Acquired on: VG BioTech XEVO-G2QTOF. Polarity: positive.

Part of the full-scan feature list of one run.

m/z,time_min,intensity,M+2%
182.985,0.20,5.5e2,-
186.954,0.22,7.1e2,-
186.956,0.31,8.8e2,-
135.948,0.35,5.2e2,-
135.944,0.36,7.4e2,-
128.950,0.41,6.6e2,-
113.963,0.46,5.4e2,-
186.955,0.49,6.7e2,-
128.950,0.53,6.9e2,-
186.954,0.53,6.2e2,-
130.966,0.57,1.1e3,-
135.945,0.57,6.6e2,-
186.956,0.60,7.7e2,-
113.964,0.62,5.4e2,-
186.956,0.67,7.7e2,-
94.043,0.71,6.2e2,-
526.904,0.72,6.3e2,-
452.908,0.73,6.2e2,-
220.985,0.73,6.1e2,-
524.906,0.73,1.1e3,-
243.999,0.73,5.9e2,-
240.953,0.73,5.6e2,-
497.913,0.73,5.3e2,-
287.959,0.73,5.3e2,-
412.922,0.73,1.1e3,-
296.943,0.73,8.6e2,-
496.910,0.74,7.7e2,-
82.014,0.74,7.5e2,-
66.019,0.74,5.8e2,-
270.946,0.74,1.9e3,-
269.949,0.74,1.7e3,-
582.895,0.74,6.0e2,-
354.929,0.74,5.4e2,-
413.869,0.74,5.2e2,-
286.959,0.74,1.2e3,-
643.875,0.74,5.4e2,-
116.985,0.74,8.7e2,-
204.969,0.74,6.9e2,-
94.045,0.74,1.0e3,-
73.531,0.74,1.0e3,-
265.017,0.74,8.3e2,-
88.990,0.74,8.2e2,-
82.537,0.74,7.3e2,-
87.993,0.74,6.5e2,-
583.899,0.74,5.8e2,-
272.945,0.74,5.5e2,-
134.996,0.75,9.4e2,-
450.900,0.75,8.9e2,-
354.935,0.75,8.1e2,-
524.897,0.75,6.9e2,-
107.000,0.75,6.2e2,-
610.893,0.75,5.3e2,-
243.997,0.75,5.2e2,-
451.903,0.75,5.2e2,-
68.981,0.75,9.7e2,-
524.915,0.75,7.7e2,-
411.925,0.75,9.0e2,-
410.923,0.75,1.6e3,-
203.973,0.75,1.3e3,-
525.902,0.75,8.3e2,-
157.015,0.75,6.2e2,-
386.920,0.75,5.8e2,-
185.960,0.75,5.8e2,-
298.938,0.75,5.1e2,-
133.999,0.76,9.6e2,-
296.944,0.76,9.4e2,-
386.930,0.76,7.1e2,-
385.928,0.76,1.3e3,-
219.984,0.76,7.5e2,-
216.950,0.76,7.4e2,-
498.911,0.76,7.2e2,-
612.892,0.76,6.9e2,-
288.953,0.76,6.5e2,-
271.948,0.76,5.3e2,-
263.934,0.76,5.3e2,-
524.906,0.76,8.7e2,-
452.903,0.76,8.0e2,-
220.981,0.76,7.7e2,-
314.953,0.76,7.2e2,-
611.887,0.76,5.2e2,-
149.951,0.76,5.8e2,-
613.888,0.76,5.2e2,-
243.000,0.76,6.4e2,-
125.986,0.76,7.4e2,-
198.939,0.77,9.9e2,-
641.866,0.77,5.7e2,-
434.843,0.78,6.5e2,-
518.808,0.79,1.7e3,65
350.885,0.79,1.7e3,55
324.868,0.79,7.5e2,-
602.778,0.79,6.1e2,-
518.820,0.79,7.7e2,-
656.715,0.80,9.7e2,79
323.869,0.80,6.5e2,-
406.828,0.80,1.1e3,-
572.752,0.80,9.0e2,54
740.678,0.80,9.7e2,-
546.721,0.80,8.3e2,-
1130.468,0.81,7.7e2,-
1216.428,0.81,8.3e2,-
1089.469,0.81,5.3e2,-
1048.498,0.81,1.7e3,-
922.562,0.81,6.4e2,-
794.613,0.81,1.5e3,-
962.536,0.81,1.3e3,-
712.653,0.81,1.3e3,-
1047.497,0.81,9.0e2,-
1131.472,0.81,7.5e2,-
1173.459,0.81,6.1e2,-
879.583,0.81,5.6e2,-
1384.330,0.81,5.2e2,96
1132.459,0.82,1.1e3,-
462.765,0.82,9.8e2,-
1005.517,0.82,8.5e2,-
459.777,0.82,6.0e2,-
1173.440,0.82,6.0e2,79
1050.494,0.82,5.8e2,-
1215.418,0.82,5.5e2,-
710.656,0.82,1.8e3,-
291.851,0.82,1.3e3,-
1090.476,0.82,7.6e2,-
1384.357,0.82,7.1e2,-
376.808,0.82,6.3e2,-
921.557,0.82,6.1e2,-
1386.320,0.82,6.1e2,-
966.542,0.82,5.8e2,-
1092.465,0.82,5.3e2,-
1049.498,0.82,5.2e2,-
964.540,0.82,1.6e3,-
878.573,0.82,1.6e3,-
546.731,0.82,1.5e3,-
880.575,0.82,1.4e3,-
1300.373,0.82,9.0e2,-
1217.415,0.82,7.2e2,-
962.546,0.82,1.2e3,-
1468.301,0.82,5.2e2,-
376.093,0.82,1.2e3,-
628.695,0.83,1.3e3,-
296.805,0.83,9.4e2,-
796.630,0.83,9.1e2,-
1134.454,0.83,6.0e2,-
1046.501,0.83,5.6e2,-
210.882,0.83,6.1e2,-
632.670,0.83,8.4e2,-
462.765,0.83,7.8e2,-
718.595,0.83,6.0e2,-
466.724,0.83,5.9e2,-
962.562,0.83,5.1e2,-
886.536,0.83,5.8e2,-
349.890,0.84,9.7e2,-
601.778,0.84,7.9e2,-
718.619,0.84,6.5e2,-
464.719,0.84,6.5e2,-
968.523,0.84,5.2e2,-
296.808,0.84,1.6e3,-
716.620,0.84,1.0e3,-
249.040,0.84,9.6e2,-
548.693,0.84,9.3e2,-
382.768,0.84,8.9e2,-
634.646,0.84,5.8e2,-
634.662,0.84,6.8e2,-
306.951,0.84,6.8e2,-
390.912,0.84,8.5e2,-
280.817,0.84,7.5e2,-
331.875,0.84,7.3e2,-
534.703,0.84,7.0e2,-
418.734,0.84,6.5e2,-
282.816,0.84,5.8e2,-
208.973,0.84,1.4e3,-
247.913,0.84,8.6e2,-
259.984,0.84,6.7e2,-
195.977,0.85,1.7e3,-
386.737,0.85,6.8e2,-
114.893,0.85,6.4e2,-
296.066,0.85,1.3e3,-
360.105,0.85,9.1e2,-
174.130,0.85,7.9e2,-
112.896,0.85,7.9e2,-
167.021,0.85,9.3e2,-
158.081,0.85,6.5e2,-
348.777,0.86,1.7e3,-
309.058,0.86,1.2e3,-
160.096,0.86,9.7e2,-
175.118,0.86,8.9e2,-
342.106,0.86,6.4e2,-
106.050,0.86,6.2e2,-
310.823,0.86,1.6e3,-
383.079,0.86,9.0e2,-
484.710,0.86,8.8e2,-
357.961,0.86,5.3e2,-
348.772,0.86,1.7e3,-
310.827,0.86,1.6e3,-
84.044,0.86,1.3e3,-
286.137,0.86,1.0e3,-
298.992,0.86,9.2e2,-
214.840,0.86,8.5e2,-
134.044,0.86,1.4e3,-
132.065,0.86,7.1e2,-
186.017,0.86,5.6e2,-
279.047,0.87,1.9e3,-
235.021,0.87,7.8e2,-
214.057,0.87,6.1e2,-
181.072,0.87,8.1e2,-
81.033,0.87,6.2e2,-
162.110,0.87,1.1e3,-
181.070,0.88,9.5e2,-
259.129,0.88,8.5e2,-
357.027,0.88,1.1e3,-
109.028,0.88,9.9e2,-
221.040,0.88,5.9e2,-
115.038,0.88,5.7e2,-
179.054,0.88,5.6e2,-
176.102,0.88,1.7e3,-
162.113,0.88,1.1e3,-
133.048,0.88,5.7e2,-
163.060,0.88,5.6e2,-
176.092,0.89,9.8e2,-
285.017,0.89,5.5e2,-
174.899,0.89,6.1e2,-
247.059,0.89,1.3e3,-
279.048,0.90,1.1e3,-
112.999,0.90,6.1e2,-
163.060,0.90,8.6e2,-
174.893,0.90,9.0e2,-
149.044,0.90,8.3e2,-
163.057,0.90,5.9e2,-
173.021,0.90,5.2e2,-
160.097,0.91,9.0e2,-
219.025,0.91,5.1e2,-
147.078,0.91,7.4e2,-
139.058,0.92,1.7e3,-
203.050,0.92,1.1e3,-
263.016,0.92,1.1e3,-
323.074,0.92,1.8e3,-
231.026,0.92,1.4e3,-
455.122,0.92,1.2e3,-
293.063,0.92,1.1e3,-
204.087,0.92,9.3e2,-
307.040,0.92,7.4e2,-
291.048,0.93,1.2e3,-
69.033,0.93,1.1e3,-
175.060,0.93,7.0e2,-
153.075,0.93,5.8e2,-
251.074,0.93,5.5e2,-
95.049,0.93,1.4e3,-
146.117,0.93,1.1e3,-
307.045,0.93,7.9e2,-
203.048,0.93,1.8e3,-
97.029,0.93,8.3e2,-
121.029,0.93,5.8e2,-
134.081,0.93,5.6e2,-
591.994,0.93,5.4e2,-
85.029,0.93,1.1e3,-
115.039,0.93,5.6e2,-
458.184,0.93,6.7e2,-
396.033,0.93,5.1e2,-
203.050,0.94,1.2e3,-
130.057,0.94,9.1e2,-
294.006,0.94,6.2e2,-
525.198,0.94,1.1e3,-
325.111,0.94,7.5e2,-
143.127,0.94,5.9e2,-
83.049,0.94,5.6e2,-
377.159,0.94,7.7e2,-
175.111,0.94,7.0e2,-
300.055,0.94,6.3e2,-
645.157,0.94,5.2e2,-
187.108,0.94,1.9e3,-
205.118,0.94,5.7e2,-
344.121,0.94,5.1e2,-
524.178,0.95,1.3e3,-
144.102,0.95,1.1e3,-
206.102,0.95,1.1e3,-
443.156,0.95,9.8e2,-
160.131,0.95,6.0e2,-
426.161,0.95,1.6e3,-
124.039,0.95,1.6e3,-
444.175,0.95,1.3e3,-
424.145,0.95,1.2e3,-
175.107,0.95,1.0e3,-
274.105,0.95,9.7e2,-
543.129,0.95,9.5e2,-
158.118,0.95,8.3e2,-
332.141,0.95,6.7e2,-
97.028,0.95,5.4e2,-
272.111,0.95,5.2e2,-
576.099,0.95,6.0e2,-
526.197,0.95,5.9e2,-
247.100,0.95,1.6e3,-
136.076,0.95,1.1e3,-
229.155,0.95,7.3e2,-
145.050,0.95,1.2e3,-
325.108,0.95,8.5e2,-
414.043,0.95,6.3e2,-
266.117,0.95,5.3e2,-
130.086,0.95,9.1e2,-
396.036,0.95,5.7e2,-
464.126,0.95,5.6e2,-
150.077,0.96,9.9e2,-
332.135,0.96,9.8e2,-
379.172,0.96,8.1e2,-
464.118,0.96,7.7e2,-
163.057,0.96,5.5e2,-
215.137,0.96,5.3e2,-
294.002,0.96,5.2e2,-
444.170,0.96,1.4e3,-
160.134,0.96,6.3e2,-
346.124,0.96,5.5e2,-
167.082,0.96,7.5e2,-
325.116,0.96,5.8e2,-
146.123,0.96,5.7e2,-
460.202,0.96,5.5e2,-
160.112,0.96,5.5e2,-
142.086,0.96,9.6e2,-
114.055,0.96,6.9e2,-
174.075,0.96,6.2e2,-
408.154,0.96,5.2e2,-
424.146,0.96,1.3e3,-
118.085,0.96,1.1e3,-
130.122,0.96,9.7e2,-
147.075,0.96,8.5e2,-
152.057,0.97,7.7e2,-
396.154,0.97,7.6e2,-
414.049,0.97,6.3e2,-
163.060,0.97,5.9e2,-
543.129,0.97,5.9e2,-
160.106,0.97,9.8e2,-
474.244,0.97,1.0e3,-
382.093,0.97,1.0e3,-
523.192,0.98,1.6e3,-
472.231,0.98,8.1e2,-
147.068,0.98,1.2e3,-
176.090,0.98,5.3e2,-
424.143,0.98,8.9e2,-
497.086,0.98,6.0e2,-
303.067,0.98,5.9e2,-
460.202,0.98,5.9e2,-
332.136,0.98,5.6e2,-
396.034,0.98,5.8e2,-
527.215,0.98,5.4e2,-
367.184,0.98,5.4e2,-
95.048,0.98,5.3e2,-
346.129,0.99,7.1e2,-
486.243,0.99,5.2e2,-
351.064,0.99,1.1e3,-
664.113,0.99,5.9e2,-
263.018,0.99,5.5e2,-
664.125,0.99,5.3e2,-
129.051,1.00,5.8e2,-
381.203,1.01,1.3e3,-
245.078,1.01,6.1e2,-
347.147,1.01,8.5e2,-
383.069,1.01,8.3e2,-
226.067,1.01,9.1e2,-
367.189,1.02,9.2e2,-
351.068,1.02,1.3e3,-
367.193,1.03,6.3e2,-
382.084,1.03,7.4e2,-
157.048,1.03,6.4e2,-
442.147,1.04,8.1e2,-
148.058,1.04,5.3e2,-
523.175,1.04,7.0e2,-
98.983,1.08,9.7e2,-
302.064,1.09,7.6e2,-
160.060,1.10,1.5e3,-
246.102,1.10,9.4e2,-
116.069,1.11,5.9e2,-
246.090,1.11,5.6e2,-
116.072,1.13,6.7e2,-
116.070,1.14,6.5e2,-
188.092,1.14,1.5e3,-
244.082,1.14,1.5e3,-
246.095,1.14,9.4e2,-
100.038,1.14,5.3e2,-
202.948,1.16,6.0e2,-
302.064,1.16,5.6e2,-
246.098,1.16,8.8e2,-
244.080,1.17,1.1e3,-
262.093,1.17,1.1e3,-
143.124,1.18,5.5e2,-
202.952,1.18,8.4e2,-
118.086,1.19,8.2e2,-
202.955,1.19,6.5e2,-
141.960,1.19,5.2e2,-
246.094,1.20,6.6e2,-
244.076,1.21,5.8e2,-
158.962,1.22,6.0e2,-
202.951,1.22,8.6e2,-
160.061,1.23,6.6e2,-
152.057,1.23,7.1e2,-
264.107,1.23,5.6e2,-
141.958,1.23,5.6e2,-
157.012,1.23,5.1e2,-
188.091,1.24,6.0e2,-
262.089,1.24,5.7e2,-
246.096,1.24,6.2e2,-
130.086,1.24,5.3e2,-
142.123,1.26,9.8e2,-
244.081,1.26,1.0e3,-
144.101,1.26,8.3e2,-
